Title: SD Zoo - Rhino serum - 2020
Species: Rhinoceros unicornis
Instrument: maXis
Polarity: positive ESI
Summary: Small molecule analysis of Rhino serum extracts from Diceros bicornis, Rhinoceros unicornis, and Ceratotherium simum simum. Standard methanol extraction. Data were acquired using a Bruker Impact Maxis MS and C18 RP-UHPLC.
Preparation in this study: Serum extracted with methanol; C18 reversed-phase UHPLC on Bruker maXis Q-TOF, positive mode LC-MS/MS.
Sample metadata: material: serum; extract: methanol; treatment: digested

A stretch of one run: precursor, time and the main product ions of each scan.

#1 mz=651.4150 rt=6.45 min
651.411:100 649.395:4 648.397:4 393.193:3 357.147:9 159.137:4 137.058:8

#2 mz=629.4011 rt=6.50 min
629.397:100 367.176:8 353.198:30 341.202:5 336.186:7 335.190:41 317.178:9 311.152:6 237.108:5 123.042:7

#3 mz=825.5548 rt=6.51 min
825.557:100 357.142:3 253.108:3 181.085:4 123.038:4

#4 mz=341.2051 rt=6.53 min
341.205:2 280.260:4 264.263:5 263.255:32 262.252:100 251.257:3 250.252:14 209.077:3 93.069:4 79.056:2

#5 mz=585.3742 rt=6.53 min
585.372:100 353.199:4 339.146:4 267.120:3 239.086:3 237.107:5 181.084:3 101.097:4 89.061:4 87.044:3

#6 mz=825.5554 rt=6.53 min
825.556:100 652.333:4 545.260:3 325.163:4 237.108:4

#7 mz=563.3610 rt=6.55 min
563.357:100 271.118:3 197.077:3 164.924:4 133.087:3 125.058:3 123.041:6 101.098:3 89.060:4

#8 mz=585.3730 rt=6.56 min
585.370:100 582.378:3 557.990:3 383.166:3 357.140:3 159.137:4 121.067:3 115.076:2

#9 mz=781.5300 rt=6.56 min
781.526:100 311.139:2 195.094:2

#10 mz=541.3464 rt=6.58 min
541.344:100 333.162:3 195.095:3 179.071:3 163.073:3 137.056:5 133.086:3 123.042:6 89.060:5

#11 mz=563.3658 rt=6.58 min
563.359:100 560.849:3 527.287:3 289.028:3 193.085:3 189.119:3 133.086:6 123.084:3 123.041:6 115.114:3

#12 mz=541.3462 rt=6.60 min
541.344:100 538.340:4 347.188:3 283.114:4 197.080:3 133.087:5 89.061:3

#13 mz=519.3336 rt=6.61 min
519.334:100 517.334:6 516.837:6 267.089:4 205.079:5 133.087:4 123.080:5 89.059:9

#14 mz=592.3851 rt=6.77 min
592.380:100 589.371:2 365.208:2 253.108:2 147.099:2 137.057:2 133.086:5 123.041:3 89.064:2

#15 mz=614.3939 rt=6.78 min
614.393:100 612.383:3 371.158:5 343.231:4 339.190:4 317.212:6 295.146:3 237.113:4 123.039:3 103.074:3

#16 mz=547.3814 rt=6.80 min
547.382:100 371.167:4 317.204:2 237.113:2 133.085:6 123.081:2 103.077:2

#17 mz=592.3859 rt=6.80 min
592.382:100 589.372:3 371.170:3 351.147:3 339.180:3 317.209:3 133.083:3 89.060:4

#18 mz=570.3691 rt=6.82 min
570.367:100 567.361:4 339.195:3 323.149:3 283.117:3 237.109:4 209.080:4 181.086:3 133.084:2 123.082:4

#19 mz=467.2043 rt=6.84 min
467.204:100 357.079:10 356.084:19 355.079:63 311.090:33 310.309:17 293.303:19 292.302:27 242.955:47 198.963:81

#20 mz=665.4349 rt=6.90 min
665.435:100 663.444:6 662.430:2 371.165:5 320.228:3 159.140:3 133.088:5 123.041:3 109.077:3 82.948:2

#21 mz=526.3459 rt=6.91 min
526.344:100 524.326:7 467.207:11 337.162:4 324.971:4 297.132:5 237.111:5 193.090:5 89.059:4

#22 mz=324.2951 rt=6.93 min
282.285:4 266.279:2 265.277:22 264.273:100 253.276:3 252.272:11 121.104:2 95.087:4 82.067:7

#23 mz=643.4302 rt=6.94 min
643.425:100 640.410:5 421.201:3 364.291:4 295.159:4 239.097:4 177.116:3 137.062:4 123.046:5 89.061:10

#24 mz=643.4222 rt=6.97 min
643.419:100 641.421:4 640.422:6 561.401:11 403.237:3 345.237:5 265.114:3 197.076:4 137.056:5 133.088:4

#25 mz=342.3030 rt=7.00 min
282.281:3 265.273:19 264.270:100 253.273:2 252.270:11 82.066:3

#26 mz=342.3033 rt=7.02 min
282.280:3 265.274:21 264.270:100 253.274:2 252.270:11 82.066:3

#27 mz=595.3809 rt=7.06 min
595.381:100 593.369:3 593.036:2 592.699:2 380.242:2 364.280:3 349.271:1 295.160:1 295.116:1 164.080:1

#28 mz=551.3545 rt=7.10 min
551.356:100 549.347:2 548.675:3 351.175:2 323.152:2 251.126:2 239.086:2 137.062:2 123.042:2 103.078:2

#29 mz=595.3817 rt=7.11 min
595.382:100 592.710:5 535.315:3 377.078:3 345.238:3 291.117:4 195.103:3 193.080:3 181.082:4 123.043:6

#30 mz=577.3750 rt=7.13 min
577.370:100 575.415:15 575.374:8 279.165:5 237.113:5 223.096:5 209.079:5 181.086:8 133.082:5 123.042:5

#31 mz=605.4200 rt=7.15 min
605.422:100 391.239:2 345.243:3 255.129:3 209.076:4 195.097:3 123.083:3 123.041:3

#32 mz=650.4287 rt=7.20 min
650.427:100 626.732:4 385.176:4 373.232:3 366.296:4 337.168:4 209.082:3 137.058:5 80.949:3

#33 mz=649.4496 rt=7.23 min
649.451:100 647.324:2 385.175:4 213.108:2 197.076:3 163.076:2 137.059:2 133.090:3 123.042:5 89.061:3

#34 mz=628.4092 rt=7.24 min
628.405:100 626.724:7 460.247:5 385.177:6 281.137:4 181.090:4 137.059:6 133.090:5 123.041:6 89.062:6

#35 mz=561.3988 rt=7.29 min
561.399:100 542.253:6 541.254:6 523.244:5 513.265:9 235.133:5 137.095:6 123.076:7 123.039:4 101.060:4

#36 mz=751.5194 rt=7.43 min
751.519:100 748.474:4 437.214:4 327.187:3 252.145:3 211.079:4 137.055:4

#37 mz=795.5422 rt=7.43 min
795.546:100 581.249:5 383.168:4 223.098:5 137.060:5 123.041:5

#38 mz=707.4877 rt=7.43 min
707.493:100 705.352:3 369.184:3 265.103:3 251.123:2 237.108:4 197.078:3 133.090:3

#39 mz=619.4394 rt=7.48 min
619.439:100 581.255:16 558.018:27 540.008:81 477.988:32 475.990:16 455.989:15 415.973:7 413.977:11 393.970:15

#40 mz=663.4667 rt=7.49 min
663.466:100 604.236:2 603.234:4 542.259:2 501.348:2 323.143:2 237.109:2 197.080:2 195.106:2 137.060:3

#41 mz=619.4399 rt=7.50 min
619.439:100 581.248:17 558.018:31 540.006:100 477.991:35 475.993:25 455.989:23 415.971:13 393.971:26 331.955:13

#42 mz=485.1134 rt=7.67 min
485.109:100 483.259:17 295.156:32 237.106:12 223.093:12 195.098:16 181.085:13 123.042:16 121.062:11

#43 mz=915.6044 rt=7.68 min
915.603:100 915.504:8 914.489:4

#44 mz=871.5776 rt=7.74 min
871.578:100 137.060:4 123.042:5

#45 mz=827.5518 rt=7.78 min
827.550:100 309.135:4 233.111:4

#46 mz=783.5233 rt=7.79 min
783.525:100 781.511:6 323.148:4 265.089:4 209.081:6 133.084:4

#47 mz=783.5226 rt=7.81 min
783.522:100 781.508:4 781.431:5 381.182:4 365.157:5 139.073:5 133.085:6

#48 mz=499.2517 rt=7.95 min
497.330:32 497.273:37 325.162:31 237.140:37 235.131:31 197.079:54 195.098:33 182.089:35 181.081:42 123.042:100

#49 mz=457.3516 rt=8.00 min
457.350:100 311.180:2 237.108:3 235.129:2 209.082:4 181.081:3 179.067:3 137.056:4 123.042:3 81.072:4

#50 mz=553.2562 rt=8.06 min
553.255:100 551.353:3 550.625:5 550.347:3 419.186:5 265.106:3 237.108:3 223.097:3 181.083:3 123.042:7

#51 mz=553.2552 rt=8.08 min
553.257:100 551.239:5 550.628:9 419.180:5 251.119:6 237.110:6 223.096:5 193.083:4 137.096:4 123.042:14

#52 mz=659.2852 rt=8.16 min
659.287:100 657.330:4 311.145:4 267.122:5 253.109:4 237.115:4 181.084:9 137.058:5 123.041:4 89.060:5

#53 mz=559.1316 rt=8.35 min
559.134:100 557.238:8 279.158:6 237.107:10 197.077:11 195.096:12 181.080:8 179.103:6 123.083:10 123.041:16

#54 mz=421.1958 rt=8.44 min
421.194:100 419.305:3 405.167:2 393.203:7 365.127:3 363.159:3 308.099:3 193.084:2 184.888:3 123.080:2

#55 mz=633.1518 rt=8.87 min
633.152:100 631.489:6 357.070:8 329.155:6 295.149:6 283.116:5 237.113:6 181.087:8 137.057:6 123.041:13

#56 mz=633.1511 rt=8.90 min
633.146:100 357.067:4 356.074:3 327.143:3 323.145:2 299.062:2 295.149:4 237.108:3 181.084:4 123.047:2

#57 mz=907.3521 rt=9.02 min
907.351:100 457.250:1 325.163:1 268.121:1 253.103:2 237.111:1 137.058:3

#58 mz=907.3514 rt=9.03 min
907.350:100 352.809:1 311.144:1 297.139:1 251.121:1 239.127:1 237.108:1 209.084:1 197.077:1 137.058:1

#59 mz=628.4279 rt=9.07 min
323.147:4 311.148:6 292.087:11 291.091:100 279.091:17 269.133:4 184.890:4 168.010:6 137.058:6 123.041:10

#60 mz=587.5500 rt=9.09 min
587.548:100 327.137:4 325.161:4 311.147:4 295.153:4 267.120:5 255.118:6 197.075:4 193.080:4 181.083:9

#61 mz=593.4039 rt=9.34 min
593.403:100 481.280:8 295.154:12 251.124:6 237.110:13 209.080:6 195.096:5 193.084:6 184.887:6 179.066:5

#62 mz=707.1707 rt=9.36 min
707.170:100 705.372:7 369.187:5 329.157:5 311.143:5 237.111:5 211.093:5 197.078:6 137.057:4 123.041:8

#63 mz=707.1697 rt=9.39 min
707.169:100 356.071:2 355.073:3 295.152:2 255.121:2 237.111:3 224.064:3 223.061:2 137.056:3 123.042:3

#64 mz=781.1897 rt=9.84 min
781.189:100 361.028:4 355.066:4 300.063:3 239.091:3 237.111:6 197.078:3 184.889:3 181.086:3 123.043:3

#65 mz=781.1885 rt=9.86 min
781.189:100 369.193:4 357.073:5 351.178:5 313.163:5 299.060:4 237.109:4 181.084:6 137.056:5 123.042:11

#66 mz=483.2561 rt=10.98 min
483.257:35 481.275:35 481.247:33 295.151:49 237.109:100 223.092:33 209.078:33 195.097:52 179.067:49 123.042:61

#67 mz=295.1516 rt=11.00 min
295.152:21 293.134:13 238.112:12 237.108:81 235.095:15 195.099:18 180.071:6 179.068:100 123.043:24 90.977:21

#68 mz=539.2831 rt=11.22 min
537.303:7 299.306:19 295.152:8 283.285:20 282.281:100 281.296:24 237.108:10 235.131:7 179.068:7 123.041:13

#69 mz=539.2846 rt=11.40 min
299.306:19 295.152:16 283.283:32 282.280:100 281.294:16 237.109:16 195.098:15 193.085:12 181.084:20 123.042:21

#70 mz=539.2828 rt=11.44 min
351.175:17 307.152:18 295.153:23 282.280:100 237.108:23 223.094:20 195.100:25 193.083:18 181.083:29 123.042:27

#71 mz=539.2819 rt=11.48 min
537.266:25 295.154:45 283.282:24 282.280:100 251.126:37 237.110:38 221.117:23 195.100:27 181.084:37 123.043:52

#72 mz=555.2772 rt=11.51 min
311.146:58 251.127:63 237.109:100 209.078:70 197.079:68 195.099:69 193.084:91 181.082:86 179.068:52 123.041:98

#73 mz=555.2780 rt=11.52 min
553.290:43 309.166:40 295.153:55 251.126:52 237.108:100 235.129:35 195.099:50 181.084:47 137.057:36 123.042:65

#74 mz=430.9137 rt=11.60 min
429.324:17 429.246:11 429.217:13 226.952:23 209.077:21 197.079:12 181.084:16 158.965:100 123.042:18 90.978:65

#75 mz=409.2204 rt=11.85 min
409.219:40 407.210:28 351.183:25 349.199:22 237.111:100 235.129:25 223.094:31 195.098:40 179.068:62 123.042:28

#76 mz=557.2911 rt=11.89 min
557.297:35 309.167:35 295.151:46 251.127:42 237.111:87 195.098:50 181.084:52 179.068:34 158.964:34 123.042:100

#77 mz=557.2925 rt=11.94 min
369.185:24 295.151:42 251.125:24 237.109:57 223.093:26 197.077:41 195.100:40 181.084:66 158.964:37 123.042:100

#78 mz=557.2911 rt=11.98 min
557.295:40 295.151:50 237.107:66 226.953:55 197.078:48 195.098:55 181.084:68 177.088:38 158.963:49 123.041:100

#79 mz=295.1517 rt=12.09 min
295.151:18 293.136:12 238.110:11 237.108:100 235.093:30 195.096:25 179.067:76 158.961:10 123.042:18 90.977:39
